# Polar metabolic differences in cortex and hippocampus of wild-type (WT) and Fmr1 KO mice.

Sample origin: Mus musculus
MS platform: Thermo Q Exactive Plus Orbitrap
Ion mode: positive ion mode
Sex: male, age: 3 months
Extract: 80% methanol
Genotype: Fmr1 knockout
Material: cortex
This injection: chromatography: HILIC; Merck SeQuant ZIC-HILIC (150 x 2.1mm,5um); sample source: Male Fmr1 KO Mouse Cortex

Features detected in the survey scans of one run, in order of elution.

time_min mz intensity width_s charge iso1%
6.00 144.081 3.5e5 19 - -
6.00 159.092 3.3e5 17 - -
6.00 132.081 2.5e5 19 - -
6.00 227.043 1.4e5 30 - -
6.03 171.076 5.5e5 24 - -
6.03 115.123 4.8e5 196 - -
6.03 294.181 4.5e5 25 - -
6.03 322.187 4.1e5 19 - -
6.03 714.279 2.5e5 32 - -
6.03 143.082 2.0e5 20 - -
6.03 227.079 1.9e5 12 - -
6.03 138.060 1.5e5 19 - -
6.03 284.160 1.3e5 43 - -
6.03 161.092 1.3e5 24 - -
6.03 131.163 1.2e5 56 - -
6.03 833.157 1.2e5 12 - -
6.03 171.138 8.9e4 35 - -
6.03 266.102 8.7e4 10 - -
6.05 652.343 5.3e5 7 - -
6.05 534.155 3.6e5 13 - -
6.05 714.422 3.1e5 33 - -
6.05 234.145 2.7e5 17 - -
6.05 147.076 2.5e5 26 - -
6.05 750.093 2.4e5 10 - -
6.05 128.071 1.1e5 48 - -
6.05 125.108 1.0e5 48 - -
6.05 193.134 1.0e5 30 - -
6.05 657.234 9.2e4 13 - -
6.05 167.154 8.8e4 14 - -
6.05 365.127 8.1e4 12 - -
6.05 194.102 8.0e4 29 - -
6.05 116.017 6.1e4 9 - -
6.07 104.107 4.2e5 10 - -
6.07 83.061 2.5e5 27 - -
6.07 652.170 2.2e5 14 - -
6.07 183.186 1.8e5 13 - -
6.07 176.038 1.4e5 23 - -
6.07 830.231 1.1e5 14 - -
6.07 178.086 7.7e4 12 - -
6.07 373.322 7.3e4 30 - -
6.10 184.060 3.9e5 35 - -
6.10 416.373 3.8e5 301 - -
6.10 279.093 3.5e5 6 - -
6.10 625.038 2.7e5 14 - -
6.10 94.066 2.0e5 12 - -
6.10 176.011 1.5e5 10 - -
6.10 159.076 1.2e5 17 - -
6.10 112.046 1.2e5 14 - -
6.10 172.170 8.3e4 33 - -
6.12 114.092 6.0e5 210 - -
6.12 162.022 3.7e5 26 - -
6.12 367.143 2.9e5 30 - -
6.12 205.082 1.6e5 20 - -
6.12 76.022 1.3e5 23 - -
6.12 246.079 9.9e4 14 - -
6.15 96.081 3.9e5 222 - -
6.15 166.086 3.3e5 26 - -
6.15 714.565 2.4e5 9 - -
6.15 231.000 1.6e5 30 - -
6.15 324.217 6.8e4 14 - -
6.15 477.163 6.3e4 12 - -
6.17 148.060 3.3e5 20 - -
6.17 205.118 2.7e5 20 - -
6.17 106.050 2.4e5 16 - -
6.17 652.430 2.3e5 17 - -
6.17 284.197 1.7e5 51 - -
6.17 119.016 1.6e5 13 - -
6.17 232.118 1.2e5 25 - -
6.17 156.066 1.1e5 22 - -
6.17 161.096 7.7e4 22 - -
6.20 113.048 3.4e5 19 - -
6.20 509.160 1.8e5 16 - -
6.20 112.055 1.8e5 19 - -
6.20 199.063 1.6e5 20 - -
6.20 227.064 8.8e4 13 - -
6.20 98.060 7.9e4 26 - -
6.22 150.077 5.4e5 19 - -
6.22 279.093 3.0e5 9 - -
6.22 185.165 2.0e5 26 - -
6.22 624.996 1.7e5 14 - -
6.22 144.138 1.2e5 122 - -
6.22 114.128 1.1e5 17 - -
6.22 110.060 9.6e4 23 - -
6.22 132.089 8.1e4 27 - -
6.22 277.199 7.6e4 30 - -
6.22 132.077 6.5e4 16 - -
6.24 222.097 4.5e5 38 - -
6.24 357.152 1.6e5 20 - -
6.24 714.516 1.5e5 12 - -
6.24 682.086 1.5e5 14 - -
6.24 204.134 1.1e5 14 - -
6.24 245.090 1.1e5 14 - -
6.24 162.113 8.5e4 17 - -
6.24 133.101 7.4e4 14 - -
6.27 194.085 2.9e5 86 - -
6.27 455.180 2.7e5 23 - -
6.27 95.024 2.7e5 19 - -
6.27 625.120 2.4e5 12 - -
6.27 652.518 2.3e5 6 - -
6.27 267.078 1.5e5 26 - -
